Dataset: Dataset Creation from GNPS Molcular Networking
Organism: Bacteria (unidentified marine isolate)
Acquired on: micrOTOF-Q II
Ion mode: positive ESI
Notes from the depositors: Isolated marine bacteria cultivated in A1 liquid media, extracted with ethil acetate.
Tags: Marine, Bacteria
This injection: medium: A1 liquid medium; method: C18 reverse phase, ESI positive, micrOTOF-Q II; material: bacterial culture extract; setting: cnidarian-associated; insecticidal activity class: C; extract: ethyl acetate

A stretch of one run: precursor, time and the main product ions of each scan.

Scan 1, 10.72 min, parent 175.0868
strong (>30%): 95.0492 102.0402 103.0520 104.0496 107.0483 112.0184 114.0334 117.0502 120.0762 131.0597 132.0758 144.0878 148.0737
medium (5-30%): 92.0186 103.9448 104.9690 106.0568 109.0408 118.0488 130.0629 134.0418

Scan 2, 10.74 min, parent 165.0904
strong (>30%): 94.0641 95.9945 98.0573 105.0622 109.0742
medium (5-30%): 95.0183 95.0759 103.0529 111.0844 118.0664 125.9022 137.0664 139.9248

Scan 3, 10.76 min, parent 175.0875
strong (>30%): 104.0469
medium (5-30%): 91.0383 92.0360 101.0359 102.0582 103.0424 105.0532 106.0422 107.0467 108.0469 114.0361 115.0375 117.0573 118.0639 120.0441 121.0819 122.0695 129.0577 131.0592 132.0584 133.0497 134.0664 145.0785 146.0851 147.0878
weak (<5%): 95.0409 148.0965 157.0587

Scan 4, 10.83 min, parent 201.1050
strong (>30%): 95.0582 103.0505 115.0574 123.0497
medium (5-30%): 93.0361 96.0654 102.0535 107.0941 111.0417 112.0154 117.0579 120.0621 121.0144 125.0710 128.9463 129.0537 139.0876 144.0555 156.1050 160.0733
weak (<5%): 90.8583 94.9864 106.9652 124.8399 125.9433 126.8940 130.0538 142.0759

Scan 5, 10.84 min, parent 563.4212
strong (>30%): 560.3924 561.3972
medium (5-30%): 98.0933 398.3445 399.3419 400.3518

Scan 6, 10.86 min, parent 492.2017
strong (>30%): 338.1346 355.1153 474.1882
medium (5-30%): 103.0536 121.0630 122.0302 130.0393 137.0577 172.0509 262.0893 263.0663 277.0776 278.0916 296.1012 297.0985 309.1150 311.1286 312.1342 319.0729 337.1074 339.1377 356.1262 414.3399 462.1933 473.1363 475.1852 476.1925 490.2312

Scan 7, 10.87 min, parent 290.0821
strong (>30%): 290.0824
medium (5-30%): 103.0506 118.0669 145.0721 157.0783 172.0903 262.0842 274.1122
weak (<5%): 95.0054 104.0477 105.0445 108.9243 109.1133 116.0474 117.0568 123.0921 129.0624 130.0649 142.0639 146.0743 155.0804 175.0793 247.1229 263.0918 264.1394 273.1274 275.1082 288.0872

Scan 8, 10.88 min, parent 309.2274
strong (>30%): 93.0388 94.0236 96.0675 96.9990 97.0637 99.0813 101.0379 103.0451 104.0594 109.0924 110.0920 120.0359 121.0569 129.0363 130.0589 131.0875 132.0778 135.0240 147.0482 205.1145 262.1354 265.1476 267.1117 273.1369 281.1600 289.1381 293.0367 307.6921

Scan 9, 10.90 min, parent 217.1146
strong (>30%): 91.0498 103.0518 116.0479 117.0543 118.0632 145.0776 172.0892
medium (5-30%): 102.0387 104.0489 119.0663 128.0493 129.0446 130.0503 131.0625 134.0592 146.0767 157.0691 173.0912 217.1117
weak (<5%): 89.0326 92.0539 105.0542 106.0584 132.0717 156.0593 158.0665 190.1014

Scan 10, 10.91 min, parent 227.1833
strong (>30%): 98.0933 103.0510 107.0771 113.0313 114.0962 115.0587 154.1607
medium (5-30%): 91.0492 92.0445 93.0624 96.0772 97.0571 102.0813 105.0386 108.0539 109.1055 110.0944 112.0783 126.0913 130.0627 133.0705 134.0974 137.0972 140.0500 141.0182 153.0679 169.0808 182.1496

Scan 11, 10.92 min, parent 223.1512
strong (>30%): 91.0472 98.0866 102.0391 103.0600 107.0658 110.0620 111.0504 112.0780 118.0643 122.0590 123.0564 124.0976 125.1093 145.1140 167.1538 168.1670 195.1492
medium (5-30%): 95.0831 106.0579 127.0969 128.0769 130.0634 135.0982 139.0926 140.1336 151.1001 177.1378 196.1588

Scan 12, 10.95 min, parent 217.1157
strong (>30%): 91.0504 103.0516 116.0480 117.0536 118.0634 145.0755 172.0884
medium (5-30%): 102.0383 104.0501 105.0546 119.0641 128.0477 129.0462 130.0546 131.0607 156.0569 157.0659 173.0892
weak (<5%): 89.0320 92.0543 107.0482 132.0670 134.0609 146.0771 190.1017
